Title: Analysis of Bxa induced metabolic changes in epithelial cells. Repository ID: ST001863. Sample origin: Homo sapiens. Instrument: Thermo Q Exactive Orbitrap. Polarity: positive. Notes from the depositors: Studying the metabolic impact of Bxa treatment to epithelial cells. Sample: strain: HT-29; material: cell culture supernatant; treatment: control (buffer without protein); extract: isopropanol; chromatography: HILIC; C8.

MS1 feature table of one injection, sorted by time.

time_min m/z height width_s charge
8.98 344.876 8.0e4 10 -
8.98 102.970 3.8e4 10 -
8.98 70.013 3.5e4 10 -
8.98 138.055 1.2e5 4 1
8.98 152.947 1.1e5 1 -
8.98 90.526 3.3e4 9 -
8.99 81.520 8.0e4 9 -
8.99 170.958 1.9e4 9 -
8.99 298.042 3.2e4 19 1
8.99 273.955 2.3e4 8 -
9.00 156.042 3.3e4 6 -
9.00 259.937 2.3e4 9 -
9.00 185.023 2.0e4 11 -
9.00 152.947 1.1e5 9 -
9.00 385.902 4.3e4 9 -
9.00 412.863 4.2e4 11 -
9.01 362.886 3.6e4 8 -
9.01 112.978 2.1e4 13 -
9.02 282.905 2.1e5 11 -
9.02 296.046 3.4e4 14 -
9.03 245.150 1.0e5 4 1
9.03 480.851 2.1e4 9 -
9.03 189.135 4.6e4 3 -
9.07 132.102 1.3e5 1 -
9.08 202.039 5.7e4 5 -
9.08 235.165 1.7e5 3 1
9.08 156.042 1.6e5 5 -
9.08 273.121 2.1e4 3 -
9.10 141.071 2.1e4 5 -
9.10 139.098 9.6e4 2 -
9.11 309.138 3.1e4 5 1
9.12 286.140 3.6e4 5 1
9.15 265.177 1.2e5 8 1
9.15 350.893 5.1e4 20 -
9.16 132.102 1.9e5 9 -
9.16 288.922 3.2e4 10 -
9.16 418.880 2.0e4 10 -
9.17 220.935 5.8e4 12 -
9.17 141.000 3.4e4 26 -
9.18 163.133 1.3e5 32 -
9.18 152.071 5.2e4 9 -
9.18 171.084 3.8e4 10 -
9.18 195.123 2.2e4 13 -
9.18 317.325 2.2e4 11 -
9.18 119.090 1.1e5 6 -
9.18 152.947 8.9e4 4 -
9.19 255.047 2.9e4 9 -
9.19 158.027 1.1e5 23 -
9.19 74.096 8.7e4 13 -
9.19 296.046 5.3e4 9 -
9.20 203.081 1.2e5 13 -
9.20 107.070 2.1e4 12 -
9.20 231.116 2.4e4 13 -
9.22 132.102 1.7e5 2 -
9.23 300.960 2.8e4 6 -
9.23 156.042 2.6e4 4 -
9.23 430.918 2.5e4 5 -
9.23 269.063 3.9e4 5 -
9.23 161.128 1.9e4 3 -
9.23 242.031 1.9e4 5 -
9.24 320.005 5.1e4 5 -
9.24 296.989 3.9e4 5 -
9.24 250.178 3.1e4 8 1
9.24 278.978 8.2e4 5 -
9.24 284.995 2.7e4 5 -
9.24 309.138 2.5e4 4 -
9.27 264.143 4.7e4 3 -
9.28 158.092 8.8e4 1 -
9.29 437.258 1.9e5 4 1
9.29 343.024 3.6e4 8 -
9.30 144.102 9.6e4 2 -
9.30 281.054 5.1e4 9 1
9.30 409.160 2.5e4 7 -
9.30 132.077 8.6e4 5 -
9.31 176.118 7.6e4 3 -
9.31 583.272 2.3e4 5 1
9.32 545.325 7.4e4 5 1
9.32 350.228 5.4e4 5 -
9.32 241.061 5.0e4 5 -
9.32 339.149 3.9e4 5 1
9.32 719.436 3.3e4 3 1
9.32 213.066 2.5e4 6 -
9.32 735.401 2.2e4 4 1
9.32 158.092 2.1e5 4 1
9.32 523.343 1.7e5 4 1
9.32 157.108 6.7e4 4 1
9.32 561.290 6.5e4 4 1
9.33 130.097 1.9e5 7 1
9.33 116.071 1.4e5 5 -
9.33 132.102 1.4e5 2 -
9.33 243.094 4.7e4 6 -
9.33 697.454 4.1e4 3 1
9.33 213.075 3.4e4 6 1
9.33 277.082 2.8e4 7 -
9.33 393.195 1.9e4 8 -
9.34 387.178 1.2e5 5 1
9.34 318.214 1.2e5 4 1
9.34 179.090 7.2e4 6 1
9.34 231.077 2.0e4 5 -
9.34 219.083 3.7e4 9 -
